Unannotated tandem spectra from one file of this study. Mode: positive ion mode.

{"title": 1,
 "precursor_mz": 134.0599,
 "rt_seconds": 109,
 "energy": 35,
 "peak_mz": [59.0505,73.0655,89.0611,132.0827,134.0602],
 "intensity": [207,510,101,214,999]}

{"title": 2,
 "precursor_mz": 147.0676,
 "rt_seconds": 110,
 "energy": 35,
 "peak_mz": [59.0504,62.9298,64.9281,73.0655,87.0454,105.9552,121.9664,123.9645],
 "intensity": [54,89,134,109,60,40,519,999]}

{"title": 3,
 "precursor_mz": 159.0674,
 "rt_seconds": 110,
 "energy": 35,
 "peak_mz": [115.0545,117.0591,132.0809],
 "intensity": [852,308,999]}

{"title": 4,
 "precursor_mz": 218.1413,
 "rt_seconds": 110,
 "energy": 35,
 "peak_mz": [72.0815,73.0848,160.0756,161.0790],
 "intensity": [999,29,348,24]}

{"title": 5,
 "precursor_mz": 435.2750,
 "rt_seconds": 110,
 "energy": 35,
 "peak_mz": [72.0815],
 "intensity": [999]}

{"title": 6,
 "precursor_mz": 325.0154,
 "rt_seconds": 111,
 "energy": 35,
 "peak_mz": [98.9847,174.9922,251.0035,325.0158],
 "intensity": [999,176,83,191]}

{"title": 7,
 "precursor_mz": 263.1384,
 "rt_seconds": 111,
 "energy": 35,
 "peak_mz": [72.0824,73.0857,90.9783,158.0624,160.0782,161.0806,176.0738,217.1338,218.1391,263.1393],
 "intensity": [999,47,83,40,268,24,77,174,20,144]}

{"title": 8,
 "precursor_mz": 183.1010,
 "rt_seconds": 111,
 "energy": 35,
 "peak_mz": [56.9435,72.9386,84.9604,90.9492,93.0712,95.0867,97.0660,97.9701,98.9848,99.0455,102.9707,107.0864,113.9641,120.9810,121.1023,123.0821,125.0610,125.9864,127.0159,131.9744,141.9587,143.9969,159.9694,162.0073,167.1089,183.0995],
 "intensity": [11,47,999,36,10,11,11,11,67,10,177,19,340,49,11,19,11,111,34,134,67,208,104,42,20,46]}

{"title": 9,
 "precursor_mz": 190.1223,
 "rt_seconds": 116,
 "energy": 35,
 "peak_mz": [59.0501,68.9832,82.0145,86.9936,88.9533,100.0249,105.0038,105.0703,110.0090,118.0354,119.0494,121.9671,122.9626,124.9598,128.0195,146.0299,149.0235,151.0361,164.9834,166.9815,169.0423,175.0992,190.1227],
 "intensity": [38,23,45,67,18,133,61,25,124,45,11,17,18,35,999,207,108,46,86,197,24,17,264]}

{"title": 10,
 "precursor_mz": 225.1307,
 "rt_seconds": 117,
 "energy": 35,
 "peak_mz": [58.0660,60.0819,72.0816,72.9384,73.0856,84.9608,90.9773,113.9641,131.9753,141.9587,143.9983,159.9692,162.0081,166.0433,166.0601,172.0777,196.0978,225.1328],
 "intensity": [314,34,999,38,64,148,446,303,96,171,64,224,39,29,91,31,34,50]}

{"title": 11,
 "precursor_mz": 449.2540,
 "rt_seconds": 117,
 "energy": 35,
 "peak_mz": [58.0660,72.0815,317.1336],
 "intensity": [411,999,83]}

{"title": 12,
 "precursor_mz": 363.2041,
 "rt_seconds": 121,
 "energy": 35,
 "peak_mz": [72.0816,90.9777],
 "intensity": [999,85]}

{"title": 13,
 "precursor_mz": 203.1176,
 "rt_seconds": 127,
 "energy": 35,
 "peak_mz": [58.0659,87.0446,149.0244,160.0757,167.1090,188.0965,203.1177],
 "intensity": [936,357,71,620,146,72,999]}

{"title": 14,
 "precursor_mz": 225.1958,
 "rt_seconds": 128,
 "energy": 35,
 "peak_mz": [69.0710,72.9383,84.9603,90.9772,91.0557,95.0868,107.0869,113.9642,126.1279,127.1325,131.9744,141.9591,149.0250,159.9713,225.1966],
 "intensity": [45,54,256,455,93,91,45,470,999,48,175,270,54,281,173]}

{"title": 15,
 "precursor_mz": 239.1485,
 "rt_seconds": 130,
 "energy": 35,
 "peak_mz": [60.0820,72.0815,89.0611,159.0678,239.1493],
 "intensity": [66,999,108,133,43]}

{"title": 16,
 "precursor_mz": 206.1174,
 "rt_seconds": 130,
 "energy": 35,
 "peak_mz": [84.9603,87.0447,102.9707,120.9811,125.9864,135.0442,143.9969,162.0074,206.1178],
 "intensity": [999,20,168,49,168,41,326,46,28]}

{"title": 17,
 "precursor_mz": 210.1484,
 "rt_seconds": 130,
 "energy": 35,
 "peak_mz": [56.9661,59.0505,84.9603,85.9636,86.9562,86.9654,88.9531,91.0555,102.9706,106.9645,117.0712,120.9823,125.9864,126.9914,129.9808,143.9968,145.0005,147.9918,162.0072,174.1276,192.1382,193.1441,210.1491],
 "intensity": [19,14,999,35,26,13,68,17,177,12,13,43,128,13,13,257,30,18,37,41,101,19,29]}

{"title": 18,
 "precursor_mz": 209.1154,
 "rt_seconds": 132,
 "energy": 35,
 "peak_mz": [56.9656,84.0814,84.9603,85.9636,102.9706,109.0451,120.9810,125.9863,143.9967,145.0007,162.0074,167.0127,209.1165],
 "intensity": [16,21,999,13,172,14,52,151,278,15,39,11,40]}

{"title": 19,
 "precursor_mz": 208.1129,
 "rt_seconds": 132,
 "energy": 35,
 "peak_mz": [56.9656,84.9603,85.9637,102.9706,120.9810,125.9863,143.9967,145.0006,162.0073,208.1131],
 "intensity": [15,999,11,175,50,152,322,12,45,121]}

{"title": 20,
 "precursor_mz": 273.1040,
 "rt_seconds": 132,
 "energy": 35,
 "peak_mz": [85.0772,171.0251,172.0297,273.1046],
 "intensity": [91,999,90,294]}

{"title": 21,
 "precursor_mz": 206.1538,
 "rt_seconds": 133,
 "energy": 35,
 "peak_mz": [84.9603,87.0446,102.9707,105.0704,120.9810,125.9864,143.9968,162.0074,167.0129,206.1540],
 "intensity": [999,16,180,12,48,163,344,51,11,49]}

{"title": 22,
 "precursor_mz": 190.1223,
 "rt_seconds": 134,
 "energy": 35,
 "peak_mz": [59.0504,68.9835,82.0145,86.9942,100.0248,105.0037,110.0089,118.0353,122.9631,124.9597,128.0194,146.0298,149.0234,151.0360,164.9832,166.9814,169.0423,190.1226],
 "intensity": [17,18,40,61,125,60,117,32,22,37,999,219,58,48,74,162,21,113]}

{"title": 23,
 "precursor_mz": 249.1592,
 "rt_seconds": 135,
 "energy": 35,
 "peak_mz": [59.0499,84.9603,86.0970,87.1009,143.9984,176.0708,249.1603],
 "intensity": [197,182,999,48,48,421,489]}

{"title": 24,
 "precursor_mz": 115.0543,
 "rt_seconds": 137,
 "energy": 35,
 "peak_mz": [69.0711,71.0298,72.0815,74.0972,79.0554,96.0822,113.0724,115.0556],
 "intensity": [276,999,596,663,175,357,381,239]}

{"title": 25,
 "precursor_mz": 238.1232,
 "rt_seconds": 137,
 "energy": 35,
 "peak_mz": [59.0504,84.0815,85.0858,87.0455,89.0612,173.0142,194.0968,238.1272],
 "intensity": [45,999,49,30,67,31,94,32]}

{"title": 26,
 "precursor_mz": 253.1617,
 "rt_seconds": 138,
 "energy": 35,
 "peak_mz": [74.0977,86.0970,87.1011],
 "intensity": [97,999,73]}

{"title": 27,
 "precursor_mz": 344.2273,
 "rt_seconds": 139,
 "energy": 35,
 "peak_mz": [89.0605,98.9856,133.0877,327.2027,327.2066],
 "intensity": [999,144,428,546,346]}

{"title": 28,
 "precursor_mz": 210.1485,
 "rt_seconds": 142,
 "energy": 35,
 "peak_mz": [56.9661,59.0505,76.0765,84.9603,85.9637,86.9573,86.9655,88.9532,102.9707,106.9645,120.9810,125.9864,126.9914,135.0806,143.9969,145.0007,147.9899,162.0073,167.0139,210.1524],
 "intensity": [19,13,30,999,36,24,17,63,193,11,51,138,15,33,274,29,26,41,11,16]}

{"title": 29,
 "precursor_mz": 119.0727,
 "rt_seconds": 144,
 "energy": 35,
 "peak_mz": [93.0705,103.0547,119.0746],
 "intensity": [324,999,141]}

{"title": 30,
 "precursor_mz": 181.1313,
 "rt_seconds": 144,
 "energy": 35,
 "peak_mz": [59.0500,103.0546,104.0580,106.0736,113.9642,120.0812,121.0844,122.0878,161.1156,179.0929,179.1260,179.1517,181.1316],
 "intensity": [17,16,29,19,10,240,595,54,65,13,999,13,12]}

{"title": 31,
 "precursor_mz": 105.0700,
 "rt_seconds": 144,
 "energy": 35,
 "peak_mz": [103.1325,105.0704],
 "intensity": [100,999]}

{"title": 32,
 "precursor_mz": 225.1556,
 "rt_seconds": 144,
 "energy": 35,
 "peak_mz": [72.0815,100.0761,105.0705,106.0736,134.0683,190.1182,191.1213,204.1384,205.1043,205.1156,205.1416,206.1446,207.1474,223.1522],
 "intensity": [15,11,33,41,12,72,15,46,20,18,999,222,17,123]}

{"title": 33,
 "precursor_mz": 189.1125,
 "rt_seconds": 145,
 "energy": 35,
 "peak_mz": [59.0504,88.9540,121.9673,122.9617,124.9598,146.9738,147.9585,149.0234,153.0930,164.9833,165.9880,166.9815,174.0915,189.1148],
 "intensity": [30,78,43,236,131,45,53,177,56,999,30,804,202,404]}

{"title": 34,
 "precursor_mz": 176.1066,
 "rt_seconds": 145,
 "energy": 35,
 "peak_mz": [105.0714,120.0823,125.0040,149.0255,174.0926,174.1277,176.1071],
 "intensity": [131,303,405,570,450,433,999]}

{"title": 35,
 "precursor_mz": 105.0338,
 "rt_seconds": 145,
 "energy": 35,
 "peak_mz": [79.0549,103.0556,103.1325],
 "intensity": [999,606,536]}

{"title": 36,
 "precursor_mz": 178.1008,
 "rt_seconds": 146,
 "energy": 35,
 "peak_mz": [56.9656,59.0502,73.0297,97.9917,116.0032,149.0233],
 "intensity": [999,102,280,570,274,324]}

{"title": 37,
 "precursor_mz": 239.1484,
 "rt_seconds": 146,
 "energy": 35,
 "peak_mz": [86.0970,89.0609,194.0985,239.1468],
 "intensity": [999,117,111,381]}

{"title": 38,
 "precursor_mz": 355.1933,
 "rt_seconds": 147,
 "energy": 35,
 "peak_mz": [90.9782,185.0407,186.0470,220.9377,269.0824,269.1096,270.1129,355.1941],
 "intensity": [73,560,63,29,50,999,219,449]}

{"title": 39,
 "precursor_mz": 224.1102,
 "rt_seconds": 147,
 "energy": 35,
 "peak_mz": [72.9386,84.9603,87.0456,112.1138,113.9640,125.0435,131.9745,141.9607,149.0254,153.0392,159.9693,162.0089,224.1105],
 "intensity": [109,196,104,479,999,150,322,370,180,131,504,58,520]}

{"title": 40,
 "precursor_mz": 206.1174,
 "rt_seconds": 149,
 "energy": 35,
 "peak_mz": [84.9603,87.0450,102.9707,120.9811,125.9864,143.9968,162.0074,167.0128,188.1068],
 "intensity": [999,10,181,49,173,349,47,16,12]}

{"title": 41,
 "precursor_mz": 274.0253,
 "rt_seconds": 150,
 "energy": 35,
 "peak_mz": [72.0816,200.9575,202.9525,255.1784,272.0317,274.0264],
 "intensity": [710,401,884,282,298,999]}

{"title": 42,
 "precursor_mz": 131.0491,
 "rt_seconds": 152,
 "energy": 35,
 "peak_mz": [57.0707,72.0457,74.0972,85.0659,86.0977,88.0764,89.0602,89.0723,90.9781,112.0771,129.0540,129.0938,129.1038,131.0492],
 "intensity": [414,92,570,29,31,174,112,89,66,73,69,31,150,999]}

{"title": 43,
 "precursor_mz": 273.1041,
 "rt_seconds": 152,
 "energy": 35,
 "peak_mz": [171.0252,273.1047],
 "intensity": [999,258]}

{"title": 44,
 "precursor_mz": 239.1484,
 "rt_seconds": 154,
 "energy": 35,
 "peak_mz": [59.0504,72.0816,86.0971,89.0612,239.1505],
 "intensity": [66,658,999,156,151]}

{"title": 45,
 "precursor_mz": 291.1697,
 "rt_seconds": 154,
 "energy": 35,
 "peak_mz": [176.0731,218.0844,291.1703],
 "intensity": [977,314,999]}

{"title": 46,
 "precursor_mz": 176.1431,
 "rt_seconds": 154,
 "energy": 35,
 "peak_mz": [58.0659,106.9932,125.0039,149.0235,176.1433],
 "intensity": [264,44,129,172,999]}

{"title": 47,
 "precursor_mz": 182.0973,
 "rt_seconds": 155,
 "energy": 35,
 "peak_mz": [56.9434,56.9656,72.9386,89.0611,90.9493,93.0708,95.0872,97.9701,97.9925,98.9847,113.9639,123.0823,125.0616,127.0173,131.9743,137.0977,141.9588,155.0482,159.9692,164.0889,165.0931,182.0979],
 "intensity": [34,154,117,63,74,32,70,62,49,299,999,148,69,97,399,66,215,33,319,64,95,435]}

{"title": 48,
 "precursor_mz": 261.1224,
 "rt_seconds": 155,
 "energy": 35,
 "peak_mz": [58.0660,90.9771,219.1162],
 "intensity": [919,999,351]}

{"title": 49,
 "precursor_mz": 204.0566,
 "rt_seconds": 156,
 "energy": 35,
 "peak_mz": [72.0816,100.0762,105.0703,133.0656,189.1148,190.1211],
 "intensity": [243,240,586,55,999,114]}

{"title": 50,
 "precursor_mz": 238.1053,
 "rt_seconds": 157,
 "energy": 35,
 "peak_mz": [56.0506,58.0660,59.0504,59.0697,89.0611,147.0698,162.0915,162.0937,175.0644,177.0571,178.1046,179.0714,189.0784,189.0813,190.0862,191.0896,191.0921,194.0968,194.0993,207.0682,220.0968,236.0948,238.1073],
 "intensity": [47,999,10,36,21,27,46,35,19,31,19,51,128,74,376,50,55,38,39,20,66,11,94]}

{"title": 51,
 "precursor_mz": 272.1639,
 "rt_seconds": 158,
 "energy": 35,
 "peak_mz": [112.1137,159.0457,159.0807,208.9576,272.1646],
 "intensity": [160,146,535,93,999]}
